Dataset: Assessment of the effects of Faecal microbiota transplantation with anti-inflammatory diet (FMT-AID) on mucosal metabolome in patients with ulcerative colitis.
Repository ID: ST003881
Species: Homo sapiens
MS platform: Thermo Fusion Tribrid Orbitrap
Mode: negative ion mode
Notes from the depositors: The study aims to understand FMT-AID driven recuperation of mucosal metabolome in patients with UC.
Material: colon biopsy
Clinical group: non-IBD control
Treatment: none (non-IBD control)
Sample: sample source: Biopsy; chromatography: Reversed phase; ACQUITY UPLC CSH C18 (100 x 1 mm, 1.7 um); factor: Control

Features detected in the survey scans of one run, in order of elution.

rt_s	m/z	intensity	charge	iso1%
526	302.1022	6.9e4	-	-
526	304.9103	6.8e4	-	-
526	141.8684	6.4e4	-	-
526	174.8654	6.0e4	-	-
526	226.0656	5.8e4	-	-
526	207.9193	5.6e4	-	-
526	178.9209	4.8e4	-	-
526	159.8791	4.6e4	-	-
526	336.8603	4.4e4	-	-
526	168.8759	3.7e4	-	-
526	92.9202	3.6e4	-	-
526	130.8754	3.5e4	-	-
526	145.0621	3.3e4	-	-
526	342.8788	3.2e4	3	93
526	143.8655	3.2e4	-	-
526	294.8813	3.1e4	-	-
526	182.0133	2.9e4	-	-
526	269.9389	2.9e4	-	-
526	240.9117	2.9e4	-	-
526	223.0292	2.9e4	-	-
526	326.8314	2.9e4	-	-
526	161.8761	2.7e4	-	-
526	124.8947	2.4e4	-	-
526	157.8634	2.4e4	-	-
526	124.8915	2.3e4	-	-
526	233.8616	2.1e4	-	-
526	132.0305	2.1e4	-	-
526	242.0807	1.9e4	-	-
526	124.8860	1.9e4	-	-
526	153.9003	1.8e4	-	-
526	155.9286	1.6e4	-	-
526	199.0385	1.5e4	-	-
526	163.9292	1.5e4	-	-
526	472.8359	1.5e4	-	-
526	244.9863	1.5e4	-	-
526	118.0512	1.4e4	-	-
526	159.8604	1.4e4	-	-
526	191.8557	1.3e4	-	-
526	296.8783	1.3e4	-	-
528	159.1031	3.2e5	-	-
528	454.2234	1.5e5	1	19
528	152.0355	7.4e4	-	-
528	245.1404	6.1e4	-	-
528	283.1200	5.0e4	-	-
528	345.1570	4.5e4	-	-
528	227.0909	4.1e4	-	-
528	407.2095	3.8e4	-	-
528	322.8809	2.5e4	-	-
528	373.1786	2.2e4	-	-
528	207.0127	2.1e4	-	-
528	338.8606	1.9e4	-	-
528	110.9760	1.8e4	-	-
528	239.0937	1.8e4	-	-
528	768.3554	1.6e4	2	67
529	313.1207	7.2e4	-	-
529	258.1722	7.1e4	-	-
529	347.0359	5.5e4	-	-
529	345.0201	4.3e4	-	-
529	178.0515	2.9e4	-	-
529	219.9477	1.4e4	-	-
529	189.1138	1.3e4	-	-
531	276.0016	2.0e5	-	-
531	343.0043	1.0e5	-	-
531	117.9364	1.6e4	-	-
531	207.0305	1.4e4	-	-
533	395.1648	2.2e5	-	-
533	223.0961	6.4e4	-	-
533	253.1455	3.8e4	-	-
533	289.1569	2.5e4	-	-
533	173.4688	2.4e4	-	-
533	257.1405	2.3e4	-	-
533	267.1250	2.3e4	-	-
535	257.1670	8.2e4	-	-
535	293.1618	7.4e4	-	-
535	387.2407	5.1e4	-	-
535	379.1892	4.2e4	-	-
535	265.1093	4.0e4	-	-
535	301.1571	2.2e4	-	-
535	198.9320	2.2e4	-	-
535	257.0500	2.2e4	-	-
535	273.1355	2.0e4	-	-
535	208.9222	1.9e4	-	-
536	131.9445	1.0e5	-	-
536	213.1139	8.5e4	-	-
536	146.9236	6.4e4	-	-
536	257.8202	6.1e4	-	-
536	185.1188	5.7e4	-	-
536	299.0276	2.6e4	-	-
536	360.0393	2.3e4	-	-
536	188.9868	2.2e4	-	-
536	277.0050	2.1e4	-	-
536	344.0077	1.8e4	-	-
536	255.1249	1.8e4	-	-
536	511.2587	1.4e4	-	-
538	172.9918	1.6e5	1	7
538	130.9292	1.5e4	-	-
540	134.8948	2.6e5	-	-
540	223.0983	2.1e5	-	-
540	197.8085	1.7e5	-	-
540	113.9264	1.4e5	-	-
540	101.9339	1.0e5	-	-
540	136.8920	8.2e4	-	-
540	269.1405	7.8e4	-	-
540	464.3167	7.6e4	1	27
540	199.8055	7.5e4	-	-
540	222.0027	7.4e4	-	-
540	153.8689	6.6e4	-	-
540	255.8231	6.3e4	-	-
540	155.8660	3.9e4	-	-
540	128.9499	3.8e4	-	-
540	413.2198	3.4e4	-	-
540	291.1726	3.3e4	-	-
540	135.8951	3.2e4	-	-
540	480.3118	3.1e4	-	-
540	215.9222	2.5e4	-	-
540	205.0125	2.0e4	-	-
540	259.8173	1.9e4	-	-
540	463.3046	1.9e4	-	-
540	528.2662	1.7e4	-	-
540	132.9005	1.4e4	-	-
542	471.2443	1.4e5	1	24
542	259.1826	6.8e4	-	-
542	407.2094	6.3e4	-	-
542	221.9874	5.9e4	-	-
542	381.2048	3.9e4	-	-
542	132.9428	2.3e4	-	-
542	197.1188	2.1e4	-	-
542	277.9975	2.0e4	-	-
542	344.9807	1.5e4	-	-
542	201.8026	1.5e4	-	-
542	299.0323	1.4e4	-	-
543	346.2362	9.3e4	-	-
543	175.8918	6.7e4	-	-
543	136.8634	5.6e4	-	-
543	155.8745	3.4e4	-	-
543	209.1189	2.2e4	-	-
543	124.8859	1.9e4	-	-
545	159.1030	2.2e5	-	-
545	253.1091	1.9e5	-	-
545	195.8114	1.3e5	-	-
545	154.9908	1.2e5	-	-
545	395.1840	9.6e4	-	-
545	183.1031	9.0e4	-	-
545	450.2088	8.9e4	-	-
545	462.3012	7.3e4	-	-
545	119.9078	6.4e4	-	-
545	394.8924	5.5e4	-	-
545	98.9394	4.4e4	-	-
545	287.1511	4.0e4	-	-
545	156.9879	3.8e4	-	-
545	541.2682	2.7e4	-	-
545	663.3206	2.6e4	-	-
545	102.9322	2.6e4	-	-
545	166.0513	2.3e4	-	-
545	269.8389	1.9e4	-	-
545	271.8360	1.9e4	-	-
545	484.2398	1.8e4	-	-
545	589.3060	1.6e4	-	-
545	231.1609	1.4e4	-	-
547	240.0521	1.8e5	1	9
547	225.1139	1.2e5	-	-
547	169.0145	4.7e4	-	-
547	328.9044	4.2e4	-	-
547	222.9786	3.8e4	-	-
547	227.0905	3.1e4	-	-
547	413.2561	2.6e4	-	-
547	396.8928	2.3e4	-	-
547	403.1911	2.3e4	-	-
547	121.9048	1.8e4	-	-
547	341.1806	1.6e4	-	-
547	142.9292	1.5e4	-	-
549	129.9760	2.6e5	-	-
549	318.8558	7.7e4	-	-
549	174.0024	7.7e4	-	-
549	387.2403	5.2e4	-	-
549	215.0519	4.9e4	-	-
549	417.2147	4.6e4	-	-
549	197.9637	4.3e4	-	-
549	283.1562	3.8e4	-	-
549	640.2931	3.6e4	-	-
549	362.9423	3.3e4	-	-
549	255.1611	2.1e4	-	-
549	214.0338	1.9e4	-	-
549	330.8999	1.8e4	-	-
549	339.1824	1.4e4	-	-
550	248.9613	2.4e5	-	-
550	193.9921	2.1e5	-	-
550	187.1344	1.0e5	-	-
550	223.1346	7.5e4	-	-
550	235.0983	5.9e4	-	-
550	410.2104	4.5e4	-	-
550	237.1121	2.6e4	-	-
550	365.1983	2.4e4	-	-
550	195.0668	1.8e4	-	-
550	159.9473	1.5e4	-	-
550	313.2033	1.5e4	-	-
550	104.9292	1.5e4	-	-
550	208.0620	1.4e4	-	-
552	242.9442	2.0e5	-	-
552	241.1063	9.2e4	-	-
